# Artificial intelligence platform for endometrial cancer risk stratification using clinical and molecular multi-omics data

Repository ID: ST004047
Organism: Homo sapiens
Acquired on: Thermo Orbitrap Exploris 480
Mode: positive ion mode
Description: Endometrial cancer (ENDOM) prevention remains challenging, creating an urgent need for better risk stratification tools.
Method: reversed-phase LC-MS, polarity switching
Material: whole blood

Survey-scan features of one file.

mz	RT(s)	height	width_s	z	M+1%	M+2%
310.272	398	1.1e6	4	-	-	-
270.279	398	9.4e5	3	-	-	-
75.055	398	3.0e6	74	-	-	-
392.030	398	6.3e5	6	-	-	-
535.287	399	2.9e6	3	1	22	-
257.227	399	2.5e6	4	1	25	-
563.246	399	1.5e6	5	1	31	-
557.269	399	9.8e5	3	-	-	-
225.148	399	7.9e5	3	-	-	-
1115.179	399	6.6e5	9	-	-	-
948.079	399	5.7e5	5	-	-	-
521.272	399	5.5e5	7	-	-	-
481.113	399	5.1e5	4	-	-	-
347.221	400	1.6e6	5	-	-	-
385.310	400	2.1e6	4	1	34	-
637.355	400	2.0e6	5	1	37	-
500.179	400	1.8e6	4	1	19	-
479.200	400	9.5e5	9	-	-	-
558.293	400	6.0e5	4	-	-	-
240.196	400	4.6e5	3	-	-	-
681.240	401	1.5e6	5	1	33	-
355.263	401	8.7e5	7	-	-	-
403.320	401	7.2e5	4	-	-	-
655.237	401	6.1e5	3	-	-	-
373.273	401	5.8e5	8	-	-	-
561.342	401	5.5e5	4	-	-	-
585.269	401	4.2e5	4	-	-	-
633.255	402	4.7e6	5	1	33	-
634.355	402	8.0e5	6	-	-	-
315.080	402	4.2e5	5	-	-	-
244.264	402	4.8e6	5	1	15	-
233.117	402	7.1e5	3	-	-	-
615.245	402	6.5e5	11	-	-	-
271.206	403	2.6e6	3	-	-	-
253.195	403	2.0e6	3	-	-	-
303.134	403	1.7e6	5	-	-	-
429.110	403	1.5e6	4	1	19	-
325.116	403	1.1e6	3	-	-	-
1013.395	403	8.9e5	3	1	62	-
293.188	403	8.8e5	3	-	-	-
142.938	403	7.3e5	5	-	-	-
495.140	403	6.1e5	5	-	-	-
589.299	403	4.9e5	7	-	-	-
623.247	404	5.0e6	5	1	43	10
803.283	404	1.9e6	4	1	42	-
301.155	404	1.5e6	5	-	-	-
285.123	404	1.2e6	4	-	-	-
334.295	404	1.2e6	3	-	-	-
485.278	404	9.7e5	3	-	-	-
591.315	404	9.5e5	5	-	-	-
454.163	404	5.8e5	5	-	-	-
645.229	404	5.5e5	5	-	-	-
243.113	404	5.3e5	3	-	-	-
780.120	404	4.9e5	6	-	-	-
164.920	404	7.6e5	7	-	-	-
613.298	404	5.3e5	3	-	-	-
1115.554	404	4.8e5	9	-	-	-
665.245	405	2.7e6	5	1	35	-
200.164	405	2.6e6	11	-	-	-
212.237	405	1.3e6	7	-	-	-
878.445	405	1.2e6	3	1	80	-
687.227	405	8.8e5	5	1	55	-
498.114	405	8.7e5	9	-	-	-
647.234	405	6.7e5	5	-	-	-
464.283	405	5.8e5	9	-	-	-
466.316	406	4.0e6	5	1	33	-
448.305	406	3.6e6	8	1	29	-
478.197	406	3.6e6	9	-	-	-
510.280	406	3.0e6	4	1	25	-
337.252	406	2.8e6	5	1	25	-
504.272	406	9.6e5	3	-	-	-
319.242	406	7.4e5	3	-	-	-
593.333	406	6.8e5	3	-	-	-
341.247	406	6.3e5	3	-	-	-
131.085	406	5.8e5	3	-	-	-
537.267	406	5.8e5	4	-	-	-
413.305	406	5.8e5	4	-	-	-
649.250	406	5.2e6	7	1	31	10
477.346	406	3.7e6	3	1	39	-
599.249	406	1.8e6	15	1	43	-
414.215	406	1.5e6	4	-	-	-
292.202	406	1.0e6	3	-	-	-
493.375	406	9.2e5	4	-	-	-
260.259	406	9.0e5	4	-	-	-
83.086	406	7.7e5	240	-	-	-
491.359	406	6.3e5	3	-	-	-
387.253	407	3.7e6	4	1	29	-
671.232	407	8.1e5	6	-	-	-
773.493	407	5.9e5	3	-	-	-
313.237	407	5.3e5	7	-	-	-
399.325	407	4.2e5	4	-	-	-
381.315	407	4.1e5	5	-	-	-
353.230	408	2.0e6	5	-	-	-
295.227	408	1.9e6	8	-	-	-
583.255	408	1.4e6	4	-	-	-
231.097	408	1.0e6	3	-	-	-
303.232	408	6.3e5	5	-	-	-
242.248	408	2.9e6	4	-	-	-
648.335	408	1.9e6	4	1	33	-
467.152	408	1.1e6	5	-	-	-
209.117	408	9.9e5	5	-	-	-
617.260	408	9.5e5	9	1	28	-
312.251	408	8.2e5	3	-	-	-
651.371	408	8.0e5	5	-	-	-
643.380	408	6.3e5	4	-	-	-
543.254	408	6.0e5	3	-	-	-
523.287	409	2.5e6	4	-	-	-
521.272	409	2.1e6	4	1	21	-
414.300	409	2.0e6	9	-	-	-
327.008	409	9.7e5	3	-	-	-
329.005	409	9.6e5	4	-	-	-
289.253	409	6.4e5	3	-	-	-
269.227	409	6.4e5	3	-	-	-
507.109	409	4.9e5	5	-	-	-
91.054	409	4.5e5	9	-	-	-
84.081	410	2.5e6	23	-	-	-
98.984	410	1.3e6	4	-	-	-
470.287	410	1.3e6	3	-	-	-
310.235	410	1.0e6	3	-	-	-
586.358	410	5.1e5	5	-	-	-
246.152	410	5.1e6	10	1	12	-
456.331	410	4.2e6	3	1	28	-
223.169	410	1.2e6	4	-	-	-
361.138	410	1.0e6	5	-	-	-
357.278	410	9.8e5	5	-	-	-
502.194	410	7.9e5	3	-	-	-
251.000	410	5.1e5	3	-	-	-
383.120	410	5.0e5	3	-	-	-
308.126	411	2.6e6	4	1	17	-
480.213	411	1.7e6	4	1	35	-
201.054	411	8.8e5	4	-	-	-
366.264	412	5.3e5	4	-	-	-
287.139	412	4.2e5	5	-	-	-
500.130	412	4.2e5	4	-	-	-
415.152	413	1.7e6	5	1	23	-
231.138	413	1.0e6	3	-	-	-
536.334	413	7.8e5	6	-	-	-
233.112	413	7.7e5	3	-	-	-
392.279	414	1.4e6	3	-	-	-
475.243	414	1.1e6	5	-	-	-
289.141	414	9.0e5	4	-	-	-
619.294	414	4.6e5	5	-	-	-
413.305	414	4.4e5	5	-	-	-
104.107	414	4.3e6	60	-	-	-
386.290	414	2.5e6	4	1	27	-
256.300	414	1.2e6	6	-	-	-
570.203	414	6.5e5	11	-	-	-
665.350	414	6.2e5	3	-	-	-
286.178	414	5.4e5	5	-	-	-
550.289	414	4.7e5	5	-	-	-
264.196	414	4.5e5	6	-	-	-
225.196	415	1.4e6	3	-	-	-
246.185	415	8.8e5	6	-	-	-
344.196	415	4.8e5	7	-	-	-
538.281	416	2.8e6	5	1	37	-
480.278	416	2.1e6	5	1	38	-
560.262	416	2.1e6	4	1	31	-
533.325	416	1.2e6	3	-	-	-
172.169	416	7.6e5	4	-	-	-
520.270	416	6.7e5	5	-	-	-
516.298	416	4.3e5	3	-	-	-
465.345	416	4.2e5	3	-	-	-
498.288	416	1.0e6	5	1	29	-
399.325	417	9.5e5	7	-	-	-
251.128	417	8.9e5	9	-	-	-
285.188	417	8.8e5	3	-	-	-
189.164	417	7.0e5	4	-	-	-
324.196	417	4.3e5	5	-	-	-
547.218	418	5.4e6	9	1	33	8
302.215	418	3.7e6	4	1	15	-
209.117	418	3.2e6	5	1	13	-
356.279	418	2.7e6	5	-	-	-
651.371	418	2.0e6	5	1	38	10
569.200	418	1.7e6	9	-	-	-
381.315	418	1.6e6	6	1	28	-
211.070	418	1.2e6	9	-	-	-
646.415	418	8.7e5	6	-	-	-
207.174	418	7.0e5	4	-	-	-
311.185	418	6.7e5	3	-	-	-
530.191	418	6.5e5	11	-	-	-
280.264	418	6.3e5	6	-	-	-
417.336	418	6.3e5	5	-	-	-
529.208	418	5.9e5	11	-	-	-
382.295	418	4.2e5	3	-	-	-
432.310	418	7.8e5	5	-	-	-
673.353	418	6.3e5	5	1	52	-
353.247	418	5.7e5	3	-	-	-
649.338	418	4.7e5	3	-	-	-
283.238	419	1.2e6	3	-	-	-
305.220	419	1.0e6	4	-	-	-
272.222	419	5.2e5	3	-	-	-
76.076	420	3.2e6	54	-	-	-
254.212	420	2.4e6	4	-	-	-
294.204	420	1.9e6	4	-	-	-
541.274	420	7.1e5	5	-	-	-
519.292	420	6.0e5	5	-	-	-
453.188	420	4.9e5	5	-	-	-
195.101	420	4.7e5	6	-	-	-
285.258	420	4.5e5	3	-	-	-
581.239	420	7.9e5	5	1	51	-
